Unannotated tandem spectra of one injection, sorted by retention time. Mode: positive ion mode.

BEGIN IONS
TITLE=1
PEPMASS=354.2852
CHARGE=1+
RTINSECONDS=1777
103.0472 999
175.0468 657
266.9466 119
309.2997 65
336.2290 110
337.2877 400
END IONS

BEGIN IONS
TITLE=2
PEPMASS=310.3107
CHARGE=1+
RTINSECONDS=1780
137.1391 45
140.0262 47
163.0710 64
176.0962 78
183.0880 48
197.9506 66
205.1305 62
212.1968 68
219.2327 65
222.2226 111
240.2758 75
246.2377 78
247.1006 66
249.2040 67
250.1719 102
252.1594 196
253.2709 162
265.2018 214
266.0057 57
268.1250 87
269.0376 73
274.2540 87
275.2796 161
279.2043 43
292.2941 779
293.3148 658
294.1909 46
310.3150 999
END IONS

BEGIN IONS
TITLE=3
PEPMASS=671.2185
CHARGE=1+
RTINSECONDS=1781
347.2581 86
351.2420 89
356.0628 81
441.3734 92
443.3532 108
483.3026 113
484.4484 89
511.4722 76
531.5163 101
551.6260 163
565.9887 91
568.4098 95
570.5198 79
572.4922 165
573.4790 665
582.5829 99
586.7070 79
595.3631 164
597.4324 97
607.4827 103
608.7610 284
611.2910 85
611.9228 99
613.3883 214
615.2253 123
626.4810 238
653.4755 999
654.2761 260
END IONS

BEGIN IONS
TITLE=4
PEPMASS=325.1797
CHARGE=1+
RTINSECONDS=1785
109.0916 52
125.1027 40
137.1353 42
167.0989 33
179.1974 50
185.0471 64
193.1842 38
197.1885 36
209.0958 51
229.2059 36
248.9654 75
251.0941 74
259.1229 37
263.2013 67
265.0699 105
266.2092 37
267.1848 68
279.2630 250
280.2007 182
281.1175 116
283.2033 51
284.1915 51
289.2842 160
293.3128 64
297.0705 53
307.1835 999
308.2285 94
316.8544 36
END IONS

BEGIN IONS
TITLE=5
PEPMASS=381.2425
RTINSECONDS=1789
95.1102 39
153.1195 23
179.2256 22
193.0829 29
209.1648 34
269.1825 28
273.2311 23
279.1520 28
292.3620 26
293.1930 48
297.1596 32
307.3362 37
309.3228 23
311.3257 35
315.2838 23
321.2468 133
322.3094 25
323.3063 37
325.2412 257
326.3231 21
335.3414 64
336.3579 121
337.2714 160
345.3041 125
353.1966 353
363.2468 563
364.3399 95
381.2372 999
END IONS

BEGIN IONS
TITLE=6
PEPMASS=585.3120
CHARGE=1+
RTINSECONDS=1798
194.9883 999
327.3822 72
367.1586 70
372.1604 114
373.2126 87
374.2176 64
413.2930 75
452.4251 69
471.4630 74
491.2211 61
499.2052 56
500.1927 72
504.3443 92
509.6730 88
522.4247 175
525.5198 215
526.2632 83
527.4623 131
529.5928 60
539.6940 81
540.3855 350
541.2095 91
542.3457 74
543.4646 58
549.5608 110
553.3865 62
567.3348 838
568.1551 258
END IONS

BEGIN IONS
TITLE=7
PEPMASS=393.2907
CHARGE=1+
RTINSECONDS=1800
113.0738 421
114.0970 303
123.1500 23
148.9670 833
150.0119 703
151.0287 504
155.0438 148
166.9792 114
168.0556 138
169.0885 116
239.0446 49
261.1739 80
262.1569 136
263.1591 251
279.1272 202
280.1683 643
281.1475 999
282.0507 25
295.2070 20
330.3069 23
333.2093 45
335.4141 24
348.2973 51
357.3031 30
375.3586 331
END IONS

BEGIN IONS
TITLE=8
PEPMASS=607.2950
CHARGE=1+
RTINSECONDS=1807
216.9745 144
323.2060 212
413.2536 999
413.8575 68
589.6116 33
END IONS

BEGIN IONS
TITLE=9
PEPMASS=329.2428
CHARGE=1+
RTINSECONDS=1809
137.0435 27
174.9390 77
177.0500 46
182.9998 38
197.1301 52
213.0628 27
239.1288 35
250.3076 34
251.0434 478
252.9242 999
253.8248 30
255.0668 90
268.2215 149
269.1145 30
271.0776 26
283.2247 31
284.1282 92
311.1641 265
312.2132 46
END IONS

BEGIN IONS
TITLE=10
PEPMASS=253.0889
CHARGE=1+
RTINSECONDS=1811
109.0995 66
111.0935 43
125.1483 71
137.1335 36
141.0633 47
148.9546 23
165.1058 48
169.0449 37
171.0985 38
177.0583 56
179.1119 67
181.1845 34
193.1330 150
195.0041 496
197.1934 96
207.1501 129
210.9865 743
217.2001 149
225.0920 66
235.1863 999
236.2278 128
END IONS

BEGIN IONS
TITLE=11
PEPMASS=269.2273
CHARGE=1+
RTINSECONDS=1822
109.1098 95
123.1412 60
133.0591 24
135.0819 51
137.1272 26
145.1351 32
149.1754 80
155.1371 37
159.1726 114
161.2047 89
163.1788 60
169.0691 42
171.1655 54
173.1230 99
175.1629 124
185.1830 74
195.1638 20
199.1981 88
205.2534 33
209.1761 20
211.1102 33
213.1664 301
227.0326 101
233.1772 260
241.2012 49
251.2144 999
252.0694 75
END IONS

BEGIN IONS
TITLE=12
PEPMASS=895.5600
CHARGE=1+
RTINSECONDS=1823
96.0808 22
128.1070 23
203.1426 23
219.1742 606
242.1176 33
276.0618 23
298.1805 214
341.1866 37
371.1350 76
384.1917 22
427.1974 999
459.2234 132
645.3644 39
677.3914 108
895.5582 97
END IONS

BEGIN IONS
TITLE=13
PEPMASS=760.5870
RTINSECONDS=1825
184.0276 999
184.8242 52
281.0163 115
282.1680 69
283.0899 85
299.3414 37
341.1784 24
355.0483 49
415.0970 28
429.1742 34
430.2443 35
431.1604 55
476.1599 41
485.3356 45
496.3226 27
503.2070 54
504.2496 117
505.1734 190
506.2274 52
575.5768 308
619.5192 37
675.7002 34
697.6106 28
700.4507 37
701.5676 27
715.3649 35
742.6177 186
743.6571 94
END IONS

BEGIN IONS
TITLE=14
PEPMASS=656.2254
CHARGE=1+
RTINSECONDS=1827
206.9895 92
223.0208 263
281.1092 20
297.1184 40
355.0807 388
371.0956 999
371.8818 20
388.6623 21
389.2803 28
429.0973 43
431.0477 42
445.1367 397
521.2599 25
575.5197 21
593.1368 452
610.1543 21
611.4559 39
638.4886 49
639.5693 28
END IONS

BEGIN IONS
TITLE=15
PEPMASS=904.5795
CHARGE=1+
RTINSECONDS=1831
520.3696 109
605.5986 66
620.2479 154
621.2165 58
631.6667 55
644.4913 60
683.7306 64
719.6671 220
731.5593 79
745.7782 58
759.9446 69
774.3210 67
783.1431 59
800.5660 66
817.4989 999
818.6631 312
824.0507 65
844.5577 56
845.2755 77
846.3066 107
852.5455 62
856.6871 142
859.7014 58
868.6178 73
872.7325 62
874.4725 125
886.6466 618
887.6547 269
END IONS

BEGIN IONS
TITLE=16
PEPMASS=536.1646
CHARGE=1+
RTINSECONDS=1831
100.1120 23
147.0658 73
149.0449 746
167.0555 138
221.0843 122
223.0637 68
225.0429 95
239.0947 74
281.0513 814
283.0298 31
299.0619 999
326.9654 93
341.0183 80
344.9763 348
355.0686 26
359.0284 123
415.0371 123
END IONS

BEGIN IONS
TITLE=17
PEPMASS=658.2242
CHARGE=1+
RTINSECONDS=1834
207.0498 120
208.9685 80
222.9907 346
223.9953 100
224.9409 156
297.1653 80
355.0576 106
356.0866 117
357.0094 270
371.1135 578
372.0606 528
373.0373 999
374.1023 76
445.1019 154
446.1467 222
447.0943 462
505.1015 62
559.4973 67
573.2802 69
577.3672 160
593.8953 69
594.6367 104
595.2724 673
600.4058 74
613.5170 74
639.7533 89
640.5459 387
641.5692 243
END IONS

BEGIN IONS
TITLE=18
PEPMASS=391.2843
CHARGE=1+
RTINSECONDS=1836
71.1056 132
113.0520 376
148.9870 975
167.0028 194
233.0460 41
260.9851 280
279.1198 999
289.1665 25
373.2716 26
END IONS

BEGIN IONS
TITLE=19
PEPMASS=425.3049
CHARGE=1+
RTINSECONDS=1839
211.1523 21
267.1492 65
285.1622 45
301.1683 47
313.1477 62
323.2241 44
325.2695 33
341.2132 300
351.2524 28
367.3069 28
368.3623 24
369.2410 999
370.0920 65
380.3573 32
384.2047 137
389.2326 21
407.3550 208
408.2468 38
END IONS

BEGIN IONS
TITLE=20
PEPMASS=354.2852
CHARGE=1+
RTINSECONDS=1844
88.1159 25
103.0352 999
175.0560 716
267.0082 65
309.2102 63
336.3323 127
337.2037 341
END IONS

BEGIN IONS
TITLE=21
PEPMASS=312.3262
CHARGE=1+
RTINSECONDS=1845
123.0737 66
128.1256 108
151.1360 59
159.0121 41
164.1676 53
164.9901 55
170.0487 59
183.0372 100
185.0242 46
207.1439 45
238.0924 67
239.1920 60
244.1560 41
249.1549 51
252.1406 64
253.1710 84
254.0663 65
256.1774 68
267.1859 603
268.2244 140
269.1846 43
270.1128 99
271.1517 52
276.2059 107
277.1582 80
284.2254 168
294.1511 999
295.1495 478
END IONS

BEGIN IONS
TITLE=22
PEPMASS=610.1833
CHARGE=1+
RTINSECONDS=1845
149.0448 156
167.0555 27
221.0841 301
225.0432 28
239.0948 135
266.9990 46
281.0511 163
285.0096 304
299.0618 220
344.9767 45
355.0697 999
400.9846 125
415.0369 94
418.9959 57
END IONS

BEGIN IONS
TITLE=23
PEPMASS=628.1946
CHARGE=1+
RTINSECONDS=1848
203.1922 52
269.2679 56
305.2911 28
339.3145 56
341.3008 999
342.2753 399
343.1309 56
355.2377 57
371.1949 105
373.1206 29
395.2452 43
415.2195 29
445.2441 32
447.4140 38
529.5107 57
546.3789 31
547.5511 79
564.6903 58
565.5630 130
568.6212 47
570.3351 57
582.9230 42
583.5477 77
584.7033 63
593.3013 46
609.6358 63
610.4987 241
611.4740 118
END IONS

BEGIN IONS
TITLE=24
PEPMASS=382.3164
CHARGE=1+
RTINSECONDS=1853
103.0755 999
115.0738 30
242.2504 47
323.2256 301
341.2366 165
382.3119 109
END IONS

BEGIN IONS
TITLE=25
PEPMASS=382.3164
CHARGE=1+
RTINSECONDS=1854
103.0335 999
175.0765 537
322.2870 53
323.2324 146
324.1686 24
336.3759 20
337.3163 224
339.0746 25
340.0781 24
341.3081 46
364.2934 162
END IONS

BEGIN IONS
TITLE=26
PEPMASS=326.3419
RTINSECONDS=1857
88.1134 21
111.0595 27
123.1084 26
163.0957 127
165.1964 26
166.1183 22
174.9038 109
193.0623 22
206.1159 21
207.0019 47
207.9645 33
209.1236 24
238.1974 31
250.9252 999
253.1509 69
266.1484 134
268.0827 42
269.1108 25
281.2061 300
284.2466 96
290.2457 61
294.2745 46
298.2950 33
308.1915 453
309.1535 258
END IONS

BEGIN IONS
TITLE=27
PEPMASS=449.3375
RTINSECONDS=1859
99.0991 77
115.1292 43
123.0901 50
141.1480 101
168.8111 58
284.9513 96
288.9922 57
290.1421 117
291.2619 48
310.0733 50
329.2147 67
361.3376 81
375.3570 142
386.2968 141
389.3139 275
390.3660 50
391.2966 120
393.1005 49
394.2675 44
403.3011 88
404.2704 379
405.1483 53
406.2654 51
413.3605 107
414.2159 60
431.3423 999
432.3807 122
433.1734 125
END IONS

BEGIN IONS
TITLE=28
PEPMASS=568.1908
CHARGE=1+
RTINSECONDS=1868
371.0490 393
505.4133 41
510.1251 23
519.0959 999
520.1495 21
523.2924 107
550.5038 35
551.5375 34
END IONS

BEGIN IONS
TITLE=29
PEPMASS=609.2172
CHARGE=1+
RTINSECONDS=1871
295.1461 181
355.1201 513
356.1426 174
397.7738 234
449.4725 219
464.8330 193
471.3528 221
475.4853 202
493.4041 242
495.2167 240
511.3130 255
522.3136 208
527.4442 265
545.6082 210
546.6498 385
548.4106 289
549.2716 386
551.5020 505
553.3574 190
563.6215 363
564.5073 533
565.4791 247
573.0768 195
573.7170 286
590.5692 597
591.5364 999
592.5306 459
600.7166 199
END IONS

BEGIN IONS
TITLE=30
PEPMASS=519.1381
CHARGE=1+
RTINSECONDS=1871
129.9984 46
149.0449 693
150.8605 54
155.1014 49
167.0559 128
213.0322 54
221.0844 102
223.0634 102
225.0436 105
239.0930 66
255.1192 60
281.0511 836
299.0621 999
326.9653 69
341.0158 97
344.9771 394
359.0301 159
415.0364 229
427.2245 66
433.1271 54
451.8113 55
461.3182 65
END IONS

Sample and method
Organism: Mus musculus
Mass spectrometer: LTQ Orbitrap Velos Pro
Study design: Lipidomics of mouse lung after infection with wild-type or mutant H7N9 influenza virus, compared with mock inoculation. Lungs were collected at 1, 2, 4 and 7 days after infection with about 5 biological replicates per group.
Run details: time: 1 days; method: lipidomics LC-MS/MS positive mode, LTQ Orbitrap Velos Pro; material: lung
Dataset: Mouse lung lipidomics response to a wild type infectious clone of H7N9 Influenza virus and mutants
Repository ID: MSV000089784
